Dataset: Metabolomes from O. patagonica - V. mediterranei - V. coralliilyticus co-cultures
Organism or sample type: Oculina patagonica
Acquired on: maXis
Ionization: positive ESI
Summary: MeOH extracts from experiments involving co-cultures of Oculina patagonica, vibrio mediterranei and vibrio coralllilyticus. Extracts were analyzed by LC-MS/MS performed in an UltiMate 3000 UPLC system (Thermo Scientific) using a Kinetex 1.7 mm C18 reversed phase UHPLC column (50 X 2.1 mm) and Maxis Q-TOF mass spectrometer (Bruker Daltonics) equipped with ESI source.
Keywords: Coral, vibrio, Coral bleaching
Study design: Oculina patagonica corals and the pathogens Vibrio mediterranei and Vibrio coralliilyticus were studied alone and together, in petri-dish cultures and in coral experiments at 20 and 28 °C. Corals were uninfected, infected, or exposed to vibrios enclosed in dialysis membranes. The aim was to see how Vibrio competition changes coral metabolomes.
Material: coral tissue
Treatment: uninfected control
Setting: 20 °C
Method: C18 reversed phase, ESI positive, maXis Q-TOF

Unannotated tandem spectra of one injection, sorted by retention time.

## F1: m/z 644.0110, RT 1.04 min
214.992 <119> | 293.990 <60> | 300.161 <99> | 373.979 <82> | 380.898 <87> | 384.795 <48>
393.964 <90> | 438.882 <85> | 479.053 <63> | 482.828 <89> | 498.946 <72> | 501.990 <50>
518.016 <63> | 519.012 <69> | 543.187 <60> | 564.841 <51> | 581.285 <57> | 602.025 <289>
606.263 <81> | 609.812 <128> | 640.978 <60> | 644.007 <999>

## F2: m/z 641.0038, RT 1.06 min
252.798 <196> | 280.969 <368> | 283.154 <376> | 327.654 <259> | 337.098 <204> | 366.034 <255>
401.961 <200> | 430.969 <219> | 470.998 <172> | 510.944 <337> | 514.777 <262> | 520.968 <227>
538.786 <149> | 562.918 <219> | 582.020 <204> | 601.970 <168> | 602.017 <999> | 602.046 <772>
603.018 <310> | 621.987 <188> | 622.023 <153>

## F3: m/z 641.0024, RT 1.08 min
175.033 <122> | 224.989 <128> | 247.937 <130> | 340.005 <114> | 352.002 <97> | 371.968 <90>
419.004 <75> | 435.119 <78> | 448.147 <101> | 449.696 <98> | 460.830 <162> | 497.137 <81>
502.002 <108> | 506.693 <82> | 518.010 <217> | 519.001 <89> | 528.836 <105> | 588.754 <70>
602.020 <999> | 603.023 <276> | 622.040 <122> | 641.002 <220>

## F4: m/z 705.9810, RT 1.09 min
165.001 <102> | 310.115 <136> | 311.137 <134> | 378.139 <100> | 445.949 <103> | 517.997 <90>
521.814 <80> | 522.780 <124> | 528.945 <85> | 553.927 <164> | 560.985 <90> | 563.000 <148>
595.161 <82> | 602.027 <466> | 621.989 <80> | 622.030 <419> | 644.007 <999> | 645.007 <222>
659.994 <83> | 689.998 <119> | 692.715 <113> | 705.979 <446>

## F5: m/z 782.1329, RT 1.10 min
144.080 <999> | 145.076 <90> | 145.091 <67> | 145.115 <64> | 161.111 <179> | 176.987 <71>
375.906 <71> | 385.687 <73> | 454.827 <68> | 540.005 <130> | 548.111 <66> | 550.708 <66>
581.994 <76> | 586.931 <63> | 612.402 <84> | 618.601 <109> | 622.028 <327> | 623.032 <66>
633.084 <65> | 644.026 <62> | 717.997 <120> | 739.053 <70>

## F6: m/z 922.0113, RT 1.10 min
269.002 <109> | 387.001 <126> | 458.182 <67> | 500.964 <104> | 525.878 <77> | 578.873 <39>
604.987 <76> | 644.036 <58> | 673.819 <39> | 689.990 <76> | 706.910 <92> | 708.090 <104>
729.090 <95> | 748.055 <74> | 782.857 <85> | 857.890 <48> | 920.356 <74> | 922.008 <999>

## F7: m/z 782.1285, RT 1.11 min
115.034 <42> | 144.080 <999> | 145.080 <61> | 146.043 <33> | 161.108 <119> | 162.106 <41>
341.979 <36> | 371.824 <25> | 387.080 <70> | 498.778 <30> | 506.909 <26> | 552.928 <50>
558.027 <29> | 564.956 <33> | 567.678 <25> | 592.173 <29> | 621.183 <29> | 622.032 <394>
623.045 <102> | 666.911 <29> | 697.979 <32> | 707.000 <26>

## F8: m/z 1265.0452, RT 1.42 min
544.618 <61> | 560.813 <38> | 568.797 <64> | 585.857 <40> | 628.718 <75> | 644.016 <999>
645.010 <143> | 645.074 <53> | 811.885 <47> | 876.224 <57> | 926.633 <67> | 1017.945 <53>
1062.609 <49> | 1069.574 <56> | 1074.257 <75> | 1129.951 <49> | 1142.410 <44> | 1151.503 <83>
1211.901 <44>

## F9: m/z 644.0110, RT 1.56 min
184.919 <111> | 248.807 <85> | 351.015 <61> | 380.126 <64> | 446.905 <111> | 455.978 <82>
484.080 <132> | 517.983 <47> | 537.996 <104> | 539.008 <96> | 602.024 <404> | 603.007 <85>
637.978 <89> | 639.980 <129> | 641.283 <130> | 644.013 <999>

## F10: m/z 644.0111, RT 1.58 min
252.955 <131> | 353.959 <79> | 403.991 <89> | 435.980 <93> | 439.019 <77> | 453.182 <95>
456.005 <117> | 456.829 <166> | 517.996 <107> | 525.206 <150> | 537.990 <198> | 540.005 <115>
540.048 <121> | 602.041 <247> | 628.924 <67> | 639.999 <77> | 644.007 <999>

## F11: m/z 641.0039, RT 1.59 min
364.104 <253> | 376.161 <174> | 406.040 <253> | 460.728 <156> | 518.703 <112> | 522.077 <192>
574.227 <224> | 582.074 <307> | 582.181 <171> | 584.167 <97> | 601.955 <286> | 602.023 <999>
603.022 <136> | 622.041 <115> | 638.309 <203> | 640.998 <159>

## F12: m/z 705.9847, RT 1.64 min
235.145 <85> | 277.868 <89> | 313.012 <167> | 329.233 <158> | 391.785 <89> | 491.001 <108>
507.822 <110> | 514.776 <118> | 582.016 <89> | 597.260 <94> | 598.971 <66> | 602.018 <319>
603.021 <129> | 634.987 <108> | 637.158 <84> | 644.009 <999> | 658.953 <94> | 665.199 <148>
678.010 <52> | 685.045 <71> | 685.973 <99> | 705.990 <399>

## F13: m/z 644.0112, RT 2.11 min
180.895 <95> | 290.002 <112> | 302.063 <172> | 438.962 <133> | 442.826 <118> | 457.970 <140>
493.934 <146> | 504.726 <123> | 507.871 <112> | 518.027 <125> | 521.987 <181> | 537.936 <127>
540.747 <129> | 541.985 <159> | 542.017 <101> | 561.989 <129> | 583.252 <105> | 602.014 <463>
619.925 <92> | 637.980 <138> | 639.963 <183> | 644.010 <999>

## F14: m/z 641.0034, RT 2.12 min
388.864 <108> | 393.975 <216> | 424.867 <298> | 426.842 <146> | 431.969 <193> | 440.820 <181>
448.867 <85> | 475.291 <93> | 499.053 <155> | 582.001 <193> | 586.258 <126> | 601.940 <111>
602.025 <999> | 603.007 <126> | 604.983 <164> | 621.143 <76> | 641.006 <430>

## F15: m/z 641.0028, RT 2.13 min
227.014 <201> | 236.973 <268> | 243.980 <181> | 383.071 <156> | 397.132 <120> | 452.998 <128>
470.822 <92> | 478.860 <229> | 496.000 <126> | 506.849 <98> | 527.846 <114> | 540.018 <184>
602.029 <999> | 602.999 <137> | 603.036 <206> | 603.707 <89> | 624.241 <142>

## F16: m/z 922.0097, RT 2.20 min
140.069 <127> | 264.946 <101> | 318.959 <77> | 552.982 <124> | 559.863 <107> | 622.014 <101>
625.957 <90> | 639.115 <107> | 661.161 <152> | 677.962 <109> | 741.702 <131> | 922.010 <999>

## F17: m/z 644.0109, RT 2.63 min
159.093 <167> | 162.095 <131> | 209.088 <143> | 261.056 <223> | 261.994 <123> | 413.219 <131>
427.000 <129> | 435.974 <193> | 443.226 <197> | 450.135 <201> | 496.768 <129> | 513.969 <157>
517.973 <117> | 520.044 <167> | 522.006 <153> | 540.016 <193> | 542.277 <135> | 562.002 <117>
602.027 <621> | 602.082 <249> | 620.005 <133> | 644.008 <999>

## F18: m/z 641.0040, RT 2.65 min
223.106 <360> | 235.102 <299> | 263.083 <314> | 303.166 <391> | 316.117 <350> | 427.944 <366>
460.252 <386> | 505.269 <350> | 508.930 <335> | 512.703 <293> | 517.996 <340> | 523.198 <695>
530.036 <376> | 560.175 <654> | 582.012 <463> | 593.222 <299> | 602.022 <999> | 603.026 <443>
623.016 <340> | 637.981 <381> | 639.215 <371> | 641.000 <304>

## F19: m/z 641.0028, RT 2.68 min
123.990 <128> | 126.052 <156> | 147.078 <156> | 215.143 <189> | 329.093 <130> | 356.195 <169>
373.016 <108> | 401.258 <137> | 411.052 <145> | 447.204 <132> | 460.859 <145> | 484.845 <137>
505.100 <134> | 526.686 <147> | 539.990 <228> | 546.222 <110> | 582.013 <150> | 582.258 <160>
602.019 <999> | 603.069 <126> | 619.924 <143> | 623.031 <128>

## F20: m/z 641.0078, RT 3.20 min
167.059 <151> | 201.081 <180> | 268.166 <139> | 272.008 <145> | 301.058 <145> | 369.005 <157>
415.231 <178> | 445.119 <174> | 457.973 <164> | 473.877 <139> | 527.281 <164> | 528.773 <264>
529.047 <232> | 557.233 <222> | 581.992 <139> | 602.022 <999> | 604.340 <200> | 610.361 <141>
631.721 <174> | 637.980 <182> | 639.354 <164> | 641.003 <192>

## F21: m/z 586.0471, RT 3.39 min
139.093 <232> | 155.093 <173> | 167.940 <164> | 180.102 <183> | 201.123 <143> | 222.806 <156>
225.162 <179> | 227.102 <236> | 276.159 <158> | 281.099 <150> | 294.888 <137> | 299.081 <143>
324.964 <162> | 361.191 <185> | 373.959 <164> | 394.958 <196> | 427.252 <156> | 444.165 <154>
495.207 <204> | 557.927 <179> | 558.013 <999> | 586.055 <160>

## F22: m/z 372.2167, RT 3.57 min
111.043 <106> | 147.116 <132> | 155.103 <141> | 162.123 <291> | 167.066 <156> | 191.144 <152>
193.083 <139> | 197.119 <152> | 199.106 <169> | 202.107 <124> | 203.049 <146> | 219.054 <163>
224.936 <158> | 228.021 <132> | 255.117 <154> | 271.926 <126> | 288.980 <248> | 296.945 <137>
311.936 <193> | 313.943 <224> | 331.950 <128> | 372.215 <999>

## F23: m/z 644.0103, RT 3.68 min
141.100 <201> | 168.003 <238> | 191.094 <190> | 203.087 <159> | 268.053 <159> | 268.939 <141>
281.074 <151> | 293.125 <153> | 304.158 <176> | 309.153 <172> | 329.094 <250> | 345.168 <170>
347.031 <139> | 373.972 <159> | 413.114 <161> | 435.725 <161> | 471.142 <172> | 517.800 <163>
552.345 <188> | 565.757 <221> | 602.022 <999> | 604.263 <143>

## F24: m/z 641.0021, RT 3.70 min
127.071 <329> | 137.055 <313> | 156.044 <243> | 166.085 <326> | 179.064 <259> | 187.144 <271>
252.133 <271> | 262.969 <284> | 267.094 <220> | 269.137 <297> | 295.084 <249> | 331.157 <259>
355.067 <220> | 375.052 <246> | 426.955 <217> | 436.266 <227> | 459.548 <287> | 470.204 <265>
517.016 <300> | 564.099 <265> | 602.030 <999> | 641.000 <463>

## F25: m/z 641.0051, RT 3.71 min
126.101 <235> | 129.101 <487> | 157.135 <259> | 269.095 <194> | 272.120 <217> | 359.089 <205>
380.168 <228> | 407.036 <241> | 419.000 <212> | 462.965 <217> | 540.016 <290> | 552.950 <220>
577.996 <225> | 581.171 <243> | 582.051 <207> | 592.333 <235> | 595.952 <246> | 601.965 <321>
602.029 <999> | 603.017 <277> | 622.328 <215> | 636.307 <212>

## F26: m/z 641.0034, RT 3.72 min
95.050 <207> | 145.098 <233> | 148.062 <186> | 171.071 <223> | 185.090 <199> | 245.120 <274>
265.094 <233> | 298.212 <181> | 371.958 <179> | 445.278 <223> | 477.211 <191> | 484.024 <217>
505.208 <181> | 538.024 <207> | 540.021 <212> | 561.132 <181> | 580.151 <282> | 593.295 <197>
593.787 <220> | 602.029 <999> | 630.339 <290> | 640.996 <360>

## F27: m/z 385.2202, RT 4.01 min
111.041 <119> | 143.085 <107> | 173.097 <78> | 177.058 <174> | 185.126 <106> | 197.021 <95>
205.091 <125> | 210.923 <171> | 214.009 <77> | 225.086 <121> | 265.144 <90> | 269.143 <78>
275.041 <99> | 291.080 <122> | 304.226 <113> | 322.942 <153> | 325.290 <129> | 328.111 <78>
347.113 <104> | 358.885 <107> | 362.258 <78> | 385.222 <999>

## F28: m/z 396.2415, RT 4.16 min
95.088 <185> | 125.059 <261> | 139.029 <165> | 143.083 <147> | 161.057 <123> | 163.111 <999>
164.121 <245> | 181.094 <170> | 181.120 <714> | 182.125 <183> | 186.097 <118> | 211.144 <120>
217.123 <123> | 235.096 <186> | 235.126 <115> | 259.126 <105> | 285.122 <151> | 286.172 <117>
289.144 <111> | 301.147 <111> | 315.154 <111> | 319.136 <147>

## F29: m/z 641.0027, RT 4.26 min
135.077 <267> | 178.129 <209> | 247.126 <213> | 284.182 <148> | 379.018 <150> | 381.255 <196>
385.132 <235> | 411.690 <153> | 428.101 <167> | 437.220 <179> | 441.951 <218> | 443.488 <223>
455.933 <150> | 461.157 <184> | 545.186 <143> | 552.151 <167> | 560.269 <230> | 566.249 <148>
576.962 <160> | 602.022 <999> | 603.034 <242> | 619.373 <196>

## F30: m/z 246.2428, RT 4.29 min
106.083 <114> | 111.086 <40> | 120.985 <45> | 125.105 <59> | 137.057 <105> | 145.086 <63>
151.008 <39> | 168.908 <78> | 171.037 <32> | 174.104 <46> | 174.134 <67> | 202.215 <24>
228.205 <54> | 228.229 <262> | 244.205 <36> | 246.240 <999>

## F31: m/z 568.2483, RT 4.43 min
111.048 <217> | 135.116 <133> | 137.058 <364> | 161.135 <184> | 175.110 <298> | 201.111 <201>
224.076 <142> | 231.172 <137> | 249.186 <313> | 256.173 <159> | 271.150 <169> | 277.177 <999>
278.182 <576> | 316.196 <144> | 323.092 <176> | 351.212 <328> | 352.214 <274> | 364.210 <225>
389.138 <161> | 431.181 <152> | 432.179 <197> | 519.214 <201>

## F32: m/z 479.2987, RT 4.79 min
135.082 <151> | 143.085 <185> | 147.083 <228> | 155.059 <125> | 171.113 <147> | 184.061 <179>
200.930 <147> | 225.014 <143> | 225.047 <163> | 228.091 <151> | 245.042 <185> | 245.255 <181>
257.151 <169> | 283.081 <147> | 284.999 <143> | 297.066 <157> | 326.797 <131> | 341.087 <173>
371.244 <155> | 396.652 <149> | 403.215 <173> | 479.299 <999>

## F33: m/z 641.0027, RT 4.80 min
107.084 <255> | 195.033 <210> | 219.177 <191> | 221.107 <183> | 265.110 <234> | 303.161 <202>
333.214 <226> | 338.215 <226> | 355.213 <175> | 375.074 <186> | 402.089 <189> | 403.210 <189>
421.225 <189> | 424.151 <183> | 484.195 <191> | 497.219 <239> | 528.801 <199> | 540.005 <271>
602.023 <999> | 603.040 <436> | 636.178 <186> | 641.011 <250>

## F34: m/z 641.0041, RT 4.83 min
117.069 <272> | 117.103 <274> | 137.052 <237> | 179.064 <221> | 185.000 <160> | 285.073 <208>
359.073 <226> | 366.191 <250> | 419.248 <224> | 437.297 <165> | 449.191 <186> | 461.158 <197>
476.295 <221> | 498.095 <216> | 540.996 <213> | 544.215 <192> | 562.002 <176> | 597.125 <210>
602.014 <999> | 603.018 <253> | 612.441 <195> | 639.166 <240>

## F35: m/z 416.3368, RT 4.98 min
95.048 <166> | 109.104 <293> | 144.103 <190> | 145.094 <168> | 150.138 <160> | 152.050 <172>
159.082 <152> | 167.089 <192> | 219.206 <330> | 230.083 <188> | 237.231 <252> | 241.136 <147>
247.104 <145> | 248.103 <219> | 259.088 <143> | 269.166 <141> | 284.108 <143> | 321.078 <166>
323.131 <192> | 339.253 <381> | 372.200 <150> | 416.335 <999>

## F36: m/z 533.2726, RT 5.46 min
145.104 <82> | 172.956 <111> | 186.113 <77> | 197.001 <150> | 201.106 <61> | 203.047 <63>
211.140 <90> | 212.210 <61> | 217.024 <89> | 226.081 <89> | 230.032 <64> | 277.028 <75>
317.142 <87> | 383.190 <83> | 384.237 <101> | 385.194 <62> | 393.196 <78> | 394.334 <106>
423.190 <63> | 473.238 <63> | 494.346 <74> | 533.274 <999>

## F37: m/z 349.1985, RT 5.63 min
96.087 <810> | 105.072 <646> | 107.092 <655> | 119.086 <706> | 129.065 <655> | 148.080 <715>
170.102 <637> | 197.086 <878> | 199.151 <723> | 201.164 <766> | 213.168 <698> | 215.181 <896>
216.012 <853> | 224.152 <663> | 228.100 <749> | 235.009 <766> | 259.134 <655> | 279.191 <715>
284.256 <741> | 292.141 <999> | 315.233 <723> | 329.253 <801>

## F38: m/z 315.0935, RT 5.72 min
114.095 <38> | 120.024 <54> | 155.065 <43> | 161.018 <39> | 207.033 <387> | 208.035 <114>
208.961 <46> | 209.006 <67> | 223.056 <96> | 224.068 <42> | 224.957 <43> | 225.042 <999>
226.043 <261> | 226.868 <46> | 227.041 <103> | 265.021 <100> | 281.048 <132> | 283.028 <41>
295.286 <69> | 299.063 <161> | 300.059 <48> | 301.063 <56>

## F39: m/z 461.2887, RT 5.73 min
161.131 <89> | 175.113 <69> | 180.042 <66> | 198.077 <65> | 215.142 <81> | 225.049 <65>
238.050 <84> | 261.153 <100> | 263.177 <81> | 278.694 <109> | 282.298 <70> | 309.176 <88>
317.135 <82> | 335.150 <73> | 367.211 <73> | 377.208 <82> | 383.167 <66> | 399.186 <87>
403.104 <79> | 411.326 <88> | 459.267 <96> | 461.292 <999>

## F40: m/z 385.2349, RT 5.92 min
97.066 <941> | 109.105 <999> | 119.090 <961> | 123.118 <452> | 139.088 <884> | 157.101 <547>
175.112 <653> | 189.168 <615> | 190.167 <346> | 236.106 <922> | 281.155 <500> | 295.193 <576>
323.123 <989> | 327.147 <269> | 333.246 <384> | 341.245 <557> | 358.148 <720> | 369.328 <500>
382.995 <259>

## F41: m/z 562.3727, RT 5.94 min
95.082 <27> | 104.107 <538> | 105.108 <146> | 132.100 <329> | 133.105 <65> | 136.081 <25>
140.071 <24> | 157.098 <25> | 159.125 <28> | 160.029 <26> | 178.105 <162> | 179.110 <35>
185.035 <25> | 197.132 <36> | 223.025 <27> | 384.691 <30> | 409.158 <25> | 474.768 <27>
490.685 <27> | 499.361 <22> | 538.334 <27> | 562.368 <999>

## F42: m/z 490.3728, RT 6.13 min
103.078 <78> | 104.107 <999> | 106.106 <55> | 132.102 <279> | 145.099 <65> | 158.101 <80>
178.107 <245> | 178.138 <57> | 184.073 <159> | 188.926 <52> | 252.146 <75> | 314.670 <73>
337.230 <58> | 365.148 <104> | 383.146 <118> | 401.170 <163> | 402.182 <66> | 419.179 <98>
437.185 <154> | 438.197 <73> | 451.202 <59> | 490.380 <936>

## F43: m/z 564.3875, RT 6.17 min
104.107 <818> | 105.109 <36> | 132.101 <343> | 178.106 <134> | 252.141 <37> | 253.148 <22>
562.363 <30> | 564.380 <999>

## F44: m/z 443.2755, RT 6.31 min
110.967 <862> | 122.111 <715> | 128.981 <832> | 129.051 <695> | 131.087 <950> | 155.142 <764>
163.026 <970> | 166.997 <725> | 201.002 <735> | 202.095 <881> | 237.175 <999> | 251.195 <627>
262.037 <900> | 328.236 <685> | 361.311 <627> | 382.344 <842> | 383.372 <636> | 387.033 <676>
401.129 <744> | 407.233 <813> | 425.307 <636> | 428.361 <900>

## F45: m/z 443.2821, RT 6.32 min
120.093 <156> | 123.078 <114> | 131.050 <106> | 131.095 <112> | 160.109 <157> | 173.096 <101>
179.104 <118> | 185.134 <105> | 191.188 <143> | 203.164 <135> | 213.095 <99> | 233.162 <139>
234.194 <167> | 237.072 <158> | 268.984 <107> | 283.188 <138> | 287.206 <109> | 321.238 <136>
365.174 <113> | 373.263 <103> | 389.182 <106> | 443.281 <999>

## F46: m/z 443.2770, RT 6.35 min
105.067 <561> | 119.079 <623> | 143.001 <520> | 147.031 <554> | 147.122 <513> | 157.097 <506>
159.088 <581> | 162.947 <602> | 181.106 <513> | 185.128 <547> | 199.112 <492> | 215.073 <574>
221.053 <636> | 229.135 <657> | 241.194 <691> | 260.199 <787> | 301.163 <500> | 337.202 <643>
405.355 <643> | 421.206 <527> | 425.330 <753> | 441.270 <999>

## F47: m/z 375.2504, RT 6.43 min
97.066 <150> | 127.076 <155> | 148.009 <162> | 155.086 <164> | 171.119 <338> | 179.076 <138>
185.111 <131> | 187.113 <128> | 194.977 <136> | 195.138 <138> | 199.076 <118> | 211.024 <172>
257.144 <121> | 261.123 <150> | 270.969 <124> | 316.189 <126> | 319.195 <152> | 325.218 <213>
344.963 <225> | 373.194 <216> | 373.235 <205> | 375.246 <999>

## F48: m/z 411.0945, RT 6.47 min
116.985 <61> | 143.085 <79> | 145.097 <85> | 149.038 <133> | 151.074 <64> | 161.133 <62>
167.056 <86> | 173.129 <90> | 189.171 <62> | 207.030 <109> | 209.003 <72> | 215.034 <61>
223.061 <88> | 224.068 <115> | 225.058 <132> | 227.031 <258> | 229.052 <72> | 284.048 <59>
301.054 <84> | 302.069 <113> | 353.195 <67> | 411.097 <999>

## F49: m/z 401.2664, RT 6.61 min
129.070 <106> | 133.973 <74> | 161.027 <68> | 169.036 <138> | 180.999 <125> | 182.004 <110>
197.130 <67> | 205.037 <100> | 221.049 <88> | 246.918 <67> | 257.090 <100> | 305.160 <107>
307.257 <72> | 315.159 <104> | 315.189 <97> | 345.145 <93> | 351.272 <111> | 363.187 <77>
365.172 <76> | 369.203 <98> | 399.249 <341> | 401.264 <999>

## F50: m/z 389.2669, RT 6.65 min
110.973 <242> | 111.073 <165> | 119.082 <181> | 131.083 <238> | 134.996 <242> | 149.018 <235>
155.082 <361> | 167.067 <195> | 191.027 <185> | 201.129 <205> | 209.134 <181> | 225.040 <465>
245.144 <225> | 249.157 <209> | 251.178 <244> | 291.215 <215> | 301.177 <175> | 346.276 <360>
369.201 <639> | 370.215 <300> | 371.250 <999> | 372.268 <262>

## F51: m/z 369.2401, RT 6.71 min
105.074 <136> | 107.085 <80> | 135.120 <80> | 155.080 <90> | 155.104 <46> | 161.130 <71>
163.114 <61> | 173.124 <72> | 177.125 <53> | 186.119 <53> | 187.147 <104> | 233.102 <78>
246.980 <77> | 262.094 <46> | 271.927 <50> | 289.181 <49> | 306.176 <47> | 310.277 <250>
311.292 <55> | 313.256 <67> | 328.077 <82> | 369.245 <999>

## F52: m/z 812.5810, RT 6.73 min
155.013 <132> | 161.097 <163> | 294.320 <999> | 295.312 <172> | 312.329 <322> | 319.157 <140>
349.282 <468> | 367.197 <152> | 369.274 <156> | 371.269 <139> | 392.294 <346> | 401.282 <278>
434.333 <335> | 445.278 <139> | 448.315 <180> | 466.339 <676> | 467.343 <727> | 468.354 <136>
469.330 <133> | 492.325 <145> | 500.206 <166> | 585.339 <133>

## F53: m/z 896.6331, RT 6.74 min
104.107 <155> | 184.069 <51> | 352.673 <44> | 471.267 <53> | 473.295 <751> | 474.296 <170>
492.382 <44> | 515.747 <37> | 520.271 <44> | 530.331 <104> | 531.341 <82> | 532.369 <999>
533.375 <276> | 534.373 <58> | 547.364 <40> | 548.834 <45> | 550.357 <38> | 588.308 <42>
688.356 <45> | 734.517 <38> | 789.421 <38> | 839.561 <37>

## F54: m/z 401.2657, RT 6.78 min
137.051 <60> | 157.017 <55> | 157.097 <63> | 158.110 <77> | 170.100 <77> | 172.125 <86>
189.005 <63> | 199.139 <126> | 207.086 <73> | 219.186 <79> | 225.023 <93> | 233.934 <60>
237.192 <88> | 252.237 <63> | 296.293 <55> | 297.073 <93> | 315.159 <69> | 351.895 <73>
363.285 <66> | 399.254 <118> | 399.282 <146> | 401.267 <999>

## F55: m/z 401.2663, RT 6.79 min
108.091 <73> | 131.969 <64> | 145.126 <53> | 165.037 <70> | 169.097 <62> | 171.121 <66>
189.160 <40> | 191.175 <47> | 209.128 <60> | 213.169 <45> | 216.145 <83> | 232.117 <57>
263.142 <52> | 269.197 <49> | 294.276 <52> | 315.161 <105> | 317.102 <80> | 329.202 <40>
341.264 <108> | 366.316 <41> | 399.273 <201> | 401.261 <999>

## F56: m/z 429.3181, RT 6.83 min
107.087 <51> | 121.106 <38> | 123.115 <56> | 125.097 <47> | 129.067 <50> | 131.089 <71>
133.104 <66> | 137.091 <38> | 148.117 <60> | 152.108 <40> | 173.130 <55> | 175.111 <51>
175.151 <51> | 179.145 <102> | 182.124 <48> | 186.091 <63> | 203.134 <45> | 207.115 <49>
324.325 <82> | 336.278 <40> | 409.340 <54> | 429.318 <999>

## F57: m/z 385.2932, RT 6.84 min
107.088 <728> | 115.080 <643> | 121.096 <897> | 122.102 <999> | 123.120 <703> | 131.088 <669>
173.070 <643> | 175.152 <906> | 176.150 <609> | 177.097 <787> | 191.079 <889> | 194.108 <703>
223.060 <779> | 245.076 <609> | 271.147 <711> | 272.172 <728> | 277.180 <686> | 289.217 <601>
294.192 <728> | 324.322 <889> | 364.177 <601> | 365.216 <753>

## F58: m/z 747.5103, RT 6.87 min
184.070 <83> | 197.974 <40> | 199.952 <69> | 205.203 <43> | 209.047 <46> | 243.093 <41>
365.261 <44> | 369.245 <231> | 370.241 <132> | 377.279 <44> | 383.214 <44> | 385.303 <43>
395.217 <55> | 400.255 <45> | 401.174 <50> | 401.267 <999> | 402.238 <65> | 402.269 <263>
403.212 <42> | 403.273 <80> | 743.595 <52> | 744.614 <141>

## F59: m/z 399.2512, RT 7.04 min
109.063 <351> | 111.057 <404> | 123.113 <260> | 135.120 <371> | 149.084 <280> | 150.129 <359>
158.970 <347> | 159.082 <326> | 162.102 <235> | 168.959 <322> | 169.092 <408> | 199.109 <338>
201.085 <322> | 210.105 <248> | 221.096 <355> | 267.176 <355> | 289.990 <326> | 319.998 <326>
341.179 <999> | 342.170 <314> | 379.318 <264> | 397.230 <520>

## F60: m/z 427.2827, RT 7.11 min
107.087 <223> | 109.104 <302> | 116.074 <127> | 128.064 <229> | 131.086 <145> | 133.070 <177>
135.122 <133> | 147.124 <141> | 161.135 <150> | 171.121 <136> | 173.094 <123> | 191.102 <167>
195.109 <210> | 197.138 <199> | 207.117 <158> | 243.220 <140> | 257.151 <130> | 284.173 <127>
299.161 <157> | 353.280 <162> | 363.258 <163> | 427.282 <999>

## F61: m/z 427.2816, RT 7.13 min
95.087 <713> | 103.059 <508> | 105.067 <651> | 121.109 <999> | 135.044 <390> | 143.095 <835>
146.106 <483> | 147.113 <453> | 156.096 <571> | 157.020 <424> | 169.113 <487> | 184.076 <550>
197.140 <495> | 213.170 <453> | 215.152 <487> | 239.172 <415> | 311.206 <428> | 311.291 <550>
332.257 <520> | 339.284 <458> | 391.307 <776> | 409.318 <848>

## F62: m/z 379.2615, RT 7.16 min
98.984 <586> | 107.088 <37> | 109.064 <55> | 119.085 <45> | 123.080 <69> | 133.104 <63>
135.079 <84> | 137.000 <42> | 143.085 <82> | 149.135 <59> | 155.013 <550> | 157.106 <51>
163.151 <45> | 169.101 <36> | 172.113 <38> | 179.143 <999> | 180.147 <182> | 181.105 <41>
181.150 <44> | 211.150 <53> | 359.295 <68> | 377.303 <257>

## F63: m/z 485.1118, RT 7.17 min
149.042 <33> | 207.035 <64> | 208.033 <48> | 209.029 <40> | 223.062 <131> | 224.065 <112>
225.047 <115> | 226.047 <127> | 227.038 <140> | 228.038 <43> | 268.999 <34> | 282.046 <42>
283.050 <81> | 284.047 <37> | 285.036 <34> | 287.008 <42> | 299.060 <72> | 300.066 <59>
301.059 <134> | 302.068 <38> | 359.069 <39> | 485.108 <999>
